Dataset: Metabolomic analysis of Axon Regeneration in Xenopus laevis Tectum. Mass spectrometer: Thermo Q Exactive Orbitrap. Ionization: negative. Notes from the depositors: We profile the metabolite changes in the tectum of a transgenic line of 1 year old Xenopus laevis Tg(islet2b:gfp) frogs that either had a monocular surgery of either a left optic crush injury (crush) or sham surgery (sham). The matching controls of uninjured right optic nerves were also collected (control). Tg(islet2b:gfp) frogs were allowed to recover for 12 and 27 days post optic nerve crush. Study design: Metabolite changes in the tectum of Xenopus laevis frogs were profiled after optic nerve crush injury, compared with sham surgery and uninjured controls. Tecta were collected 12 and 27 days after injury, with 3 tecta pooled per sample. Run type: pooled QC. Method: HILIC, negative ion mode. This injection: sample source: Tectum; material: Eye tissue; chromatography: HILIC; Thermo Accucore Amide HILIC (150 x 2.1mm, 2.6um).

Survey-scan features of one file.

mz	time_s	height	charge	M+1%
160.8379	549	9.0e4	-	-
231.9316	549	8.3e4	-	-
172.0842	549	7.7e4	-	-
172.0912	549	6.7e4	-	-
105.0182	550	8.9e5	-	-
83.0238	550	2.4e5	-	-
103.0137	550	6.5e4	-	-
92.9736	550	6.2e4	-	-
144.9226	551	9.3e5	-	-
134.8937	551	7.6e5	-	-
109.0396	551	1.7e5	-	-
107.0239	551	1.0e5	-	-
122.0349	551	9.1e4	-	-
136.0507	551	8.8e4	-	-
107.0433	551	8.6e4	-	-
132.0557	551	6.2e4	-	-
107.0352	551	6.0e4	-	-
108.0192	551	5.7e4	-	-
164.0458	551	5.5e4	-	-
68.0129	551	5.2e4	-	-
163.0618	551	4.9e4	-	-
110.0349	551	4.9e4	-	-
173.9944	552	9.0e4	-	-
126.8800	553	1.2e5	-	-
192.9284	553	1.1e5	-	-
173.0844	553	1.1e5	-	-
144.9226	554	8.6e5	-	-
115.9196	554	8.4e5	-	-
208.9343	554	4.8e5	-	-
172.0912	554	7.7e4	-	-
209.9339	554	5.8e4	-	-
130.9563	555	1.7e5	-	-
173.0844	557	1.3e5	-	-
191.8546	557	5.4e4	-	-
218.9596	559	2.8e5	-	-
128.9586	559	1.7e5	-	-
184.8859	559	1.1e5	-	-
134.8650	560	9.6e5	-	-
160.9535	560	4.5e5	1	3
135.0749	560	3.2e5	-	-
220.8530	560	1.2e5	-	-
240.9109	560	1.0e5	-	-
202.9484	560	7.1e4	-	-
206.9442	561	1.2e5	-	-
80.9736	561	1.1e5	-	-
82.9529	562	5.1e5	-	-
187.8605	562	5.0e5	-	-
161.8417	562	3.7e5	-	-
138.8592	562	3.5e5	-	-
189.8576	562	3.4e5	-	-
173.0844	562	1.5e5	-	-
186.8830	562	8.6e4	-	-
134.8937	563	1.0e6	-	-
106.0399	563	7.1e5	-	-
136.8908	563	3.4e5	-	-
83.0238	563	2.3e5	-	-
117.9276	563	2.0e5	-	-
145.9227	563	1.6e5	-	-
132.9225	563	1.5e5	-	-
135.8938	563	1.2e5	-	-
195.9055	563	9.5e4	-	-
113.9251	563	6.2e4	-	-
272.8836	563	5.9e4	-	-
158.9383	563	5.6e4	-	-
105.0182	564	9.1e5	-	-
172.9935	564	6.5e5	-	-
188.9713	564	2.4e5	-	-
101.0232	564	6.7e4	-	-
130.9826	564	6.2e4	-	-
75.0075	565	2.0e5	-	-
187.0093	565	1.3e5	-	-
135.0749	566	3.3e5	-	-
134.0350	566	8.4e4	-	-
107.0240	566	7.4e4	-	-
148.0508	566	6.1e4	-	-
120.0556	566	5.9e4	-	-
125.0346	566	5.4e4	-	-
174.9554	567	5.8e5	-	-
208.9343	567	5.7e5	-	-
194.9054	567	4.4e5	-	-
188.9712	567	2.9e5	-	-
210.9314	567	2.3e5	-	-
130.9563	567	1.8e5	-	-
102.9557	567	1.7e5	-	-
114.9330	567	8.9e4	-	-
286.9123	567	7.9e4	-	-
132.9533	567	7.1e4	-	-
209.9338	567	5.4e4	-	-
140.9852	568	6.8e5	-	-
128.9586	568	1.5e5	-	-
96.9589	568	8.9e4	-	-
187.8605	570	4.1e5	-	-
166.8324	570	4.0e5	-	-
186.1031	570	3.9e5	-	-
138.8592	570	2.7e5	-	-
220.8530	570	1.6e5	-	-
188.9326	570	1.2e5	-	-
186.8830	570	8.6e4	-	-
172.0835	570	8.5e4	-	-
222.8501	570	8.0e4	-	-
208.0644	571	1.0e6	1	12
146.9377	571	9.9e5	1	2
158.8459	571	8.7e5	-	-
170.8326	571	6.9e5	-	-
105.9593	571	6.9e5	-	-
136.8612	571	6.8e5	-	-
170.8702	571	4.1e5	-	-
214.1347	571	3.7e5	-	-
189.8576	571	3.5e5	-	-
218.9595	571	3.1e5	-	-
172.8672	571	2.7e5	-	-
235.0836	571	2.6e5	1	13
155.8733	571	2.6e5	-	-
256.0497	571	2.2e5	1	9
128.9586	571	1.9e5	-	-
286.0813	571	1.7e5	-	-
84.9500	571	1.7e5	-	-
135.9700	571	1.7e5	-	-
172.8313	571	1.5e5	-	-
184.8859	571	1.5e5	-	-
126.8800	571	1.4e5	-	-
172.0833	571	1.3e5	-	-
172.0842	571	1.2e5	-	-
172.0912	571	1.2e5	-	-
178.8149	571	9.6e4	-	-
157.8718	571	8.7e4	-	-
128.8771	571	8.6e4	-	-
202.9484	571	8.3e4	-	-
176.8167	571	7.6e4	-	-
165.0004	571	6.4e4	-	-
123.9010	571	6.4e4	-	-
249.9419	571	6.1e4	-	-
102.9476	571	5.7e4	-	-
272.9320	571	5.7e4	-	-
172.0821	571	5.5e4	-	-
191.8546	571	5.3e4	-	-
218.0933	571	5.3e4	-	-
134.0462	571	5.1e4	-	-
157.8703	571	5.1e4	-	-
206.0125	571	4.9e4	-	-
130.9827	571	4.9e4	-	-
250.1117	571	4.8e4	-	-
82.9529	572	4.5e5	-	-
240.9109	572	1.0e5	-	-
180.8990	572	1.0e5	-	-
144.9424	572	7.3e4	-	-
245.9474	572	5.7e4	-	-
194.9149	572	5.4e4	-	-
134.8937	574	6.9e5	-	-
194.9054	574	4.1e5	-	-
121.0284	574	1.8e5	-	-
80.9736	574	1.1e5	-	-
101.0232	575	6.5e4	-	-
122.0349	576	8.6e4	-	-
107.0433	576	6.3e4	-	-
91.0111	576	5.1e4	-	-
188.9712	577	5.6e5	-	-
82.9529	577	4.6e5	-	-
162.8419	577	5.5e4	-	-
68.0129	578	5.9e4	-	-
120.0556	578	4.9e4	-	-
89.0232	580	7.2e5	-	-
135.0749	580	3.5e5	-	-
129.0547	580	1.5e5	-	-
106.0399	581	1.1e6	-	-
134.8937	581	1.0e6	-	-
136.8908	581	3.2e5	-	-
117.9276	581	2.0e5	-	-
109.0396	581	1.6e5	-	-
145.9227	581	1.4e5	-	-
114.9330	581	9.4e4	-	-
107.0240	581	8.9e4	-	-
150.8887	581	7.4e4	-	-
272.8836	581	7.3e4	-	-
195.9055	581	6.9e4	-	-
213.8795	581	6.8e4	-	-
123.0554	581	5.2e4	-	-
107.0352	581	5.0e4	-	-
210.9005	581	4.9e4	-	-
158.9778	582	8.4e5	-	-
194.9054	582	5.7e5	-	-
208.9343	582	5.5e5	-	-
172.9935	582	4.8e5	-	-
83.0238	582	2.5e5	-	-
210.9314	582	2.1e5	-	-
103.0137	582	6.5e4	-	-
142.9281	582	6.3e4	-	-
102.9557	584	1.2e5	-	-
158.8460	586	7.8e5	-	-
105.9593	586	7.7e5	-	-
136.8610	586	6.6e5	-	-
187.8605	586	3.7e5	1	4
138.8592	586	3.2e5	-	-
155.8734	586	2.0e5	-	-
173.0844	586	1.5e5	-	-
184.8859	586	1.4e5	-	-
157.8718	586	7.2e4	-	-
204.9438	587	1.1e6	-	-
170.8702	587	3.5e5	-	-
172.8672	587	2.1e5	-	-
